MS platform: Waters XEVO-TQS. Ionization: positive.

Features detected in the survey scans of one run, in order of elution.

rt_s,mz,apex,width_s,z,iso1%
643,230.494,6.2e5,16,-,-
643,422.446,5.8e5,92,-,-
643,490.739,3.6e5,19,-,-
647,279.010,1.3e6,19,-,-
647,149.080,1.2e6,47,-,-
647,492.531,8.8e5,57,-,-
647,492.915,7.8e5,155,-,-
647,268.641,7.0e5,51,-,-
647,119.638,5.9e5,25,-,-
647,358.505,3.4e5,28,-,-
650,231.327,1.0e6,19,-,-
650,167.193,1.0e6,38,-,-
650,465.649,8.1e5,41,-,-
650,505.780,7.0e5,25,-,-
650,423.150,6.5e5,28,-,-
650,423.214,5.2e5,38,-,-
650,466.609,5.2e5,25,-,-
650,536.951,5.0e5,22,-,-
653,492.787,1.1e6,28,-,-
653,507.957,6.6e5,25,-,-
653,279.138,5.9e5,35,-,-
656,505.588,5.6e5,38,-,-
656,449.072,4.7e5,38,-,-
656,119.062,4.1e5,28,-,-
659,493.043,1.1e6,51,-,-
659,423.086,6.1e5,47,-,-
662,466.161,1.0e6,22,-,-
662,429.998,8.7e5,32,-,-
662,167.065,8.5e5,25,-,-
662,149.848,6.4e5,35,-,-
662,490.291,5.8e5,60,-,-
662,120.150,4.9e5,19,-,-
662,140.247,3.7e5,19,-,-
665,166.809,1.4e6,19,-,-
665,278.690,8.2e5,13,-,-
665,500.788,7.1e5,38,-,-
665,507.445,6.0e5,54,-,-
665,422.958,4.7e5,22,-,-
665,507.317,4.5e5,28,-,-
669,493.299,1.3e6,25,-,-
669,231.070,1.1e6,54,-,-
669,191.003,9.4e5,38,-,-
669,493.363,8.3e5,19,-,-
669,396.204,6.0e5,73,-,-
669,522.102,4.7e5,25,-,-
672,120.022,8.9e5,28,-,-
672,493.171,8.9e5,146,-,-
672,200.220,7.7e5,19,-,-
672,492.659,7.6e5,158,-,-
672,395.820,6.6e5,22,-,-
672,370.154,4.3e5,38,-,-
672,120.214,4.3e5,25,-,-
672,439.279,3.8e5,28,-,-
672,506.101,2.6e5,32,-,-
675,394.796,2.0e6,38,-,-
675,422.894,1.8e6,28,-,-
675,421.678,1.4e6,19,-,-
675,149.272,7.0e5,47,-,-
675,139.671,5.4e5,22,-,-
675,396.268,5.1e5,57,-,-
675,407.981,5.0e5,47,-,-
678,465.841,9.4e5,28,-,-
678,359.145,8.9e5,25,-,-
678,268.898,6.6e5,22,-,-
678,505.972,4.4e5,13,-,-
681,139.735,6.4e5,108,-,-
681,465.521,6.0e5,32,-,-
681,180.890,5.1e5,38,-,-
681,439.151,5.1e5,41,-,-
681,467.057,3.9e5,22,-,-
684,166.681,7.4e5,70,-,-
684,508.021,6.3e5,54,-,-
684,466.289,4.7e5,35,-,-
688,230.942,1.1e6,35,-,-
688,315.813,7.9e5,22,-,-
688,191.131,4.6e5,32,-,-
688,150.040,3.6e5,22,-,-
691,118.293,3.4e6,28,-,-
691,493.299,8.4e5,38,-,-
691,465.585,5.8e5,44,-,-
691,466.417,5.4e5,13,-,-
691,190.939,5.4e5,66,-,-
691,500.724,5.0e5,19,-,-
691,430.190,3.8e5,16,-,-
691,386.219,2.9e5,25,-,-
694,394.924,1.2e6,54,-,-
694,598.844,7.1e5,25,-,-
694,278.818,6.2e5,89,-,-
694,394.476,4.2e5,16,-,-
697,421.550,1.4e6,13,-,-
697,139.927,9.3e5,66,-,-
697,167.193,7.5e5,44,-,-
697,492.531,6.3e5,16,-,-
697,514.933,5.8e5,95,-,-
697,505.716,4.9e5,32,-,-
697,268.706,3.7e5,25,-,-
700,528.246,6.4e5,22,-,-
700,162.009,6.4e5,25,-,-
700,429.870,6.3e5,54,-,-
700,278.882,5.1e5,32,-,-
700,118.998,4.9e5,19,-,-
700,508.853,3.6e5,32,-,-
700,269.154,3.6e5,35,-,-
703,149.080,1.8e6,35,-,-
703,422.702,1.3e6,35,-,-
703,190.811,6.9e5,70,-,-
703,278.754,6.7e5,38,-,-
703,423.022,3.8e5,28,-,-
707,438.703,7.5e5,38,-,-
707,140.183,7.0e5,32,-,-
707,507.445,6.9e5,22,-,-
707,465.521,5.0e5,22,-,-
707,119.126,4.5e5,32,-,-
710,190.875,9.2e5,22,-,-
710,139.863,7.5e5,28,-,-
710,395.692,6.5e5,19,-,-
710,269.090,6.2e5,47,-,-
710,180.698,6.1e5,25,-,-
710,120.022,4.8e5,16,-,-
710,395.884,3.8e5,51,-,-
710,500.788,3.4e5,22,-,-
713,148.888,1.1e6,16,-,-
713,436.911,9.9e5,22,-,-
713,118.421,7.6e5,60,-,-
713,139.543,6.0e5,60,-,-
713,423.150,5.6e5,13,-,-
713,490.739,5.5e5,32,-,-
713,457.073,5.3e5,41,-,-
713,429.550,4.7e5,54,-,-
713,536.695,3.5e5,41,-,-
713,451.952,3.2e5,28,-,-
716,422.382,1.8e6,16,-,-
716,421.742,1.7e6,54,-,-
716,492.595,6.8e5,32,-,-
716,199.964,4.5e5,66,-,-
716,191.323,3.7e5,32,-,-
719,490.611,8.0e5,19,-,-
719,191.195,5.9e5,79,-,-
719,181.082,4.2e5,44,-,-
722,230.750,1.5e6,32,-,-
722,422.318,1.2e6,54,-,-
722,466.225,1.0e6,16,-,-
722,564.025,8.0e5,13,-,-
722,492.915,6.6e5,16,-,-
722,422.446,6.6e5,120,-,-
722,407.725,5.5e5,41,-,-
722,449.008,4.8e5,35,-,-
726,190.619,1.1e6,22,-,-
726,492.531,1.1e6,16,-,-
726,149.016,9.6e5,32,-,-
726,396.076,9.3e5,13,-,-
726,507.829,6.7e5,19,-,-
726,514.741,4.8e5,16,-,-
726,166.489,4.1e5,22,-,-
729,430.062,7.8e5,22,-,-
729,490.931,6.3e5,32,-,-
729,122.326,3.5e5,22,-,-
729,199.772,3.1e5,47,-,-
732,230.622,1.4e6,54,-,-
732,395.308,1.3e6,16,-,-
732,120.086,9.0e5,19,-,-
732,395.436,9.0e5,25,-,-
732,492.723,9.0e5,60,-,-
732,119.766,6.8e5,70,-,-
732,149.272,6.6e5,19,-,-
732,120.214,6.2e5,25,-,-
732,386.027,3.6e5,44,-,-
735,498.676,8.7e5,9,-,-
735,180.954,5.7e5,47,-,-
735,491.123,3.9e5,32,-,-
735,527.670,3.3e5,41,-,-
735,507.573,3.2e5,38,-,-
738,421.614,1.5e6,76,-,-
738,166.937,1.1e6,22,-,-
738,119.574,7.5e5,28,-,-
738,359.145,7.3e5,35,-,-
738,313.957,5.8e5,28,-,-
738,231.327,4.7e5,63,-,-
741,230.878,1.4e6,16,-,-
741,432.879,8.4e5,22,-,-
741,422.574,7.0e5,51,-,-
741,465.649,6.4e5,38,-,-
741,190.683,6.0e5,57,-,-
741,230.494,5.0e5,19,-,-
741,494.132,5.0e5,19,-,-
741,507.701,5.0e5,22,-,-
741,423.022,4.2e5,35,-,-
745,358.697,8.3e5,32,-,-
745,422.510,6.2e5,28,-,-
745,268.833,4.6e5,22,-,-
748,231.007,1.6e6,25,-,-
748,359.273,1.1e6,13,-,-
748,167.321,9.2e5,25,-,-
748,505.588,6.5e5,25,-,-
748,279.202,5.2e5,25,-,-
748,423.214,5.0e5,57,-,-
748,318.885,4.8e5,38,-,-
748,439.151,3.2e5,38,-,-
751,148.824,1.4e6,54,-,-
751,167.065,1.3e6,13,-,-
